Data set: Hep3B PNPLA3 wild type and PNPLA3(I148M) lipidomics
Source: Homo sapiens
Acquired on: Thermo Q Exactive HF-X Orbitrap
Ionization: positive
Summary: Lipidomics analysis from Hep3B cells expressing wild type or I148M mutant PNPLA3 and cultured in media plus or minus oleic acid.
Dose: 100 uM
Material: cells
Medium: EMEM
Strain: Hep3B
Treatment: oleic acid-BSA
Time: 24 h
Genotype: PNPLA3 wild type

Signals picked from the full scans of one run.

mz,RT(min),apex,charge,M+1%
730.537,12.07,4.0e7,1,42
796.584,12.10,3.3e7,1,46
724.527,12.10,1.0e7,1,48
822.600,12.10,1.0e7,1,55
792.590,12.12,8.9e6,1,56
780.552,12.15,1.9e7,1,55
754.538,12.16,7.1e7,1,46
520.508,12.16,6.6e7,1,37
538.519,12.16,5.2e7,1,37
560.501,12.16,2.4e7,1,38
1098.013,12.16,1.0e7,1,75
750.543,12.19,1.3e7,1,47
814.558,12.26,3.2e7,1,47
838.558,12.26,9.4e6,1,48
701.618,12.28,1.6e7,1,45
685.623,12.28,8.4e6,1,51
798.600,12.35,2.3e7,1,50
768.590,12.38,8.8e6,1,51
832.582,12.38,8.4e6,1,55
794.605,12.40,1.3e7,1,49
731.606,12.43,1.6e8,1,45
836.614,12.43,9.8e7,1,45
860.615,12.43,6.1e7,1,55
834.600,12.44,1.8e8,1,49
756.551,12.44,2.1e7,1,45
734.569,12.47,1.4e9,1,46
1468.130,12.47,1.7e7,1,110
1494.146,12.50,6.0e7,1,87
862.629,12.53,1.4e7,1,58
783.570,12.53,1.0e7,-,-
629.550,12.53,8.9e6,1,35
760.584,12.54,3.7e9,1,47
1520.162,12.56,1.6e8,1,100
818.569,12.56,3.3e7,1,47
754.484,12.56,1.0e7,-,-
766.758,12.56,1.0e7,-,-
792.553,12.62,1.6e8,1,53
1552.130,12.62,2.1e7,1,85
1578.146,12.64,1.3e7,1,81
1546.177,12.66,8.3e7,1,96
780.188,12.67,1.0e7,-,-
793.093,12.67,9.4e6,-,-
787.518,12.69,9.9e6,-,-
786.600,12.73,2.9e9,1,49
1572.193,12.73,8.0e7,1,99
808.582,12.74,1.8e7,1,49
786.532,12.76,1.5e7,1,43
1504.130,12.77,3.2e7,1,87
605.549,12.77,1.1e7,1,43
820.584,12.77,8.2e6,1,57
718.537,12.79,2.6e8,1,47
882.606,12.79,8.9e6,1,49
577.518,12.80,2.1e7,1,43
1462.083,12.82,1.2e7,1,93
836.615,12.83,3.5e7,1,51
1530.146,12.86,4.1e7,1,93
744.553,12.89,1.1e9,1,47
603.534,12.89,7.3e7,1,46
1488.099,12.89,6.7e7,1,92
766.535,12.89,1.1e7,1,49
810.600,12.95,2.0e8,1,50
1512.099,12.96,2.7e7,1,97
983.874,12.98,2.6e7,1,68
1554.146,13.00,1.9e7,1,101
768.553,13.02,1.1e9,1,49
1536.099,13.02,6.2e7,1,98
627.534,13.02,5.3e7,1,42
1528.131,13.02,1.1e7,1,82
1558.098,13.03,8.2e6,1,120
790.560,13.06,6.3e7,-,-
820.584,13.06,9.9e6,1,49
792.566,13.06,9.2e6,1,21
794.568,13.11,9.2e7,1,54
791.563,13.11,3.4e7,-,-
605.550,13.11,1.1e7,1,41
684.555,13.18,2.4e7,1,55
603.534,13.25,9.2e6,1,38
744.553,13.27,1.3e8,1,46
808.582,13.30,2.7e7,1,53
758.221,13.33,9.5e6,1,74
631.565,13.35,1.4e7,1,41
908.621,13.35,1.2e7,1,54
776.558,13.41,1.9e7,1,47
756.553,13.43,9.4e6,1,48
782.567,13.46,1.7e7,1,46
589.480,13.52,2.2e7,1,41
584.524,13.52,1.5e7,1,38
1155.970,13.52,9.4e6,1,73
748.584,13.56,6.2e7,1,46
718.574,13.59,1.3e7,1,41
820.583,13.59,1.1e7,1,57
796.582,13.60,2.2e7,1,45
665.511,13.60,2.2e7,1,46
660.555,13.62,3.9e7,1,45
758.569,13.62,2.3e7,1,46
794.568,13.65,3.2e7,1,51
774.600,13.66,1.9e8,1,48
770.569,13.66,1.4e8,1,49
800.615,13.66,7.5e7,1,52
732.553,13.66,4.1e7,1,44
744.590,13.66,1.8e7,-,-
812.615,13.68,9.0e7,1,53
838.631,13.68,2.7e7,1,53
686.571,13.73,1.9e7,1,45
691.526,13.73,9.4e6,1,47
610.540,13.75,2.9e7,1,40
339.289,13.75,1.1e7,1,23
615.495,13.77,3.1e7,1,42
631.469,13.77,1.0e7,1,41
1208.002,13.79,1.2e7,1,82
752.558,13.82,1.4e7,1,48
864.647,13.82,1.3e7,1,51
782.568,13.88,1.7e7,1,52
588.532,13.89,8.9e6,1,35
548.540,13.91,1.2e7,1,41
566.550,13.91,1.1e7,1,43
636.556,13.97,2.8e7,1,42
641.511,13.97,2.7e7,1,44
657.485,13.97,1.0e7,1,38
720.589,13.98,1.2e7,1,49
746.605,14.06,3.4e7,1,48
796.584,14.11,4.8e7,1,51
846.600,14.14,1.6e7,1,53
770.569,14.17,9.9e7,1,49
785.652,14.21,6.6e7,1,49
810.597,14.26,4.1e7,1,50
759.637,14.30,4.8e7,1,46
822.599,14.31,1.8e7,1,54
784.583,14.31,9.1e6,-,-
837.616,14.33,9.4e6,-,-
762.600,14.36,2.2e8,1,47
720.553,14.36,1.6e7,1,49
836.613,14.37,1.7e7,-,-
788.681,14.37,8.8e6,-,-
814.631,14.39,5.6e8,1,51
772.584,14.39,1.7e8,1,48
811.668,14.40,1.3e8,1,54
631.565,14.40,9.2e6,1,44
1560.193,14.42,9.2e6,1,96
788.616,14.46,7.5e8,1,50
605.550,14.46,2.6e7,1,47
1492.130,14.46,9.6e6,1,101
746.569,14.48,3.7e8,1,48
1534.178,14.48,1.3e7,1,84
768.551,14.48,9.7e6,1,38
822.599,14.52,4.1e7,1,51
832.240,14.57,1.6e7,1,73
1150.781,14.57,1.4e7,1,63
796.584,14.70,1.9e7,1,46
798.598,14.70,1.0e7,1,51
785.653,14.71,4.5e7,1,56
840.646,14.79,1.4e7,1,51
1134.787,14.94,2.6e7,1,67
714.603,15.01,1.6e7,1,48
772.585,15.03,2.8e7,1,52
719.558,15.03,1.2e7,1,48
799.668,15.06,4.7e7,1,53
804.590,15.09,1.0e7,1,52
617.511,15.12,4.2e7,1,39
633.485,15.12,1.2e7,1,41
313.273,15.14,4.7e7,1,19
1212.033,15.14,1.6e7,1,83
612.556,15.15,1.2e8,1,43
577.519,15.15,4.2e7,1,42
1108.771,15.15,1.7e7,1,58
1207.078,15.15,1.3e7,1,79
1238.049,15.18,1.8e7,1,84
1233.094,15.18,1.7e7,1,90
339.289,15.21,2.1e8,1,24
603.534,15.21,9.9e7,1,44
621.545,15.21,1.6e7,1,42
638.571,15.23,3.9e8,1,43
643.527,15.23,6.7e7,1,45
1259.109,15.23,3.5e7,1,83
1264.064,15.23,2.7e7,1,85
659.500,15.23,2.0e7,1,40
662.571,15.27,6.5e7,1,45
341.305,15.27,1.0e7,1,23
645.544,15.27,8.5e6,1,43
667.527,15.29,1.8e7,1,46
773.653,15.30,1.2e7,1,51
802.632,15.44,9.6e6,1,52
906.259,15.56,1.3e7,1,89
668.594,15.66,2.9e7,1,48
690.650,15.66,9.8e6,1,45
646.613,15.67,5.5e7,1,44
628.602,15.67,4.6e7,1,44
810.681,15.70,1.9e7,1,52
837.672,15.73,8.4e6,1,26
813.683,15.76,6.4e8,1,52
835.665,15.78,5.7e7,1,55
800.616,15.82,4.8e7,1,49
774.600,15.82,3.2e7,1,45
620.597,15.87,1.1e7,1,41
602.586,15.88,9.7e6,1,39
784.665,15.90,8.2e6,1,50
816.647,15.94,4.0e7,1,49
850.630,15.96,1.4e7,1,68
842.662,16.00,3.1e7,1,55
787.668,16.03,1.3e8,1,53
